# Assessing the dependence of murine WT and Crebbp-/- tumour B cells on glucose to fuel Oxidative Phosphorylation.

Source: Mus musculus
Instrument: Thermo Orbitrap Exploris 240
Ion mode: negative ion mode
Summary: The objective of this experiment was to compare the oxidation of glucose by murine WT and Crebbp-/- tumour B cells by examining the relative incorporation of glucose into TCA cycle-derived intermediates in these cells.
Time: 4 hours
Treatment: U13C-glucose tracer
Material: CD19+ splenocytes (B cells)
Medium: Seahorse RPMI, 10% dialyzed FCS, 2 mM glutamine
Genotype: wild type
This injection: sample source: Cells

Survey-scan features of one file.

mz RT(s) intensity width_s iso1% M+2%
137.036 1169 3.1e4 109 - -
73.030 1171 4.5e5 57 - -
358.880 1171 4.9e4 80 - -
157.123 1172 5.7e5 16 - -
172.958 1175 5.0e5 22 - -
165.058 1177 9.1e4 11 - -
251.032 1184 3.2e4 43 - -
165.058 1185 9.6e4 17 - -
237.124 1187 6.0e5 18 - -
73.030 1187 4.3e5 17 - -
126.905 1189 9.5e4 46 - -
299.913 1189 3.1e4 137 - -
166.059 1190 5.2e4 40 - -
176.010 1192 9.7e4 69 - -
337.898 1198 3.5e4 96 - -
336.898 1203 1.2e5 124 - -
335.902 1206 4.0e4 85 - -
411.090 1206 3.5e4 75 - -
280.903 1207 5.8e4 135 - -
257.925 1208 4.6e4 107 - -
166.059 1208 4.1e4 32 - -
79.957 1209 8.4e4 167 - -
73.030 1215 4.8e5 21 - -
216.965 1216 3.5e4 34 - -
276.932 1217 2.3e5 155 - -
165.058 1218 1.0e5 28 - -
166.051 1218 3.7e4 9 - -
259.921 1220 3.2e4 143 - -
278.928 1220 3.1e4 115 - -
379.909 1222 3.0e4 116 - -
297.917 1223 4.0e4 127 - -
180.034 1225 3.8e4 10 - -
106.041 1225 2.2e5 5 - -
440.872 1225 4.0e4 88 - -
73.030 1227 4.6e5 5 - -
116.035 1229 3.1e4 30 - -
241.965 1229 3.1e4 92 - -
258.921 1231 1.7e5 152 - -
302.928 1231 4.6e4 89 - -
165.058 1233 1.1e5 15 - -
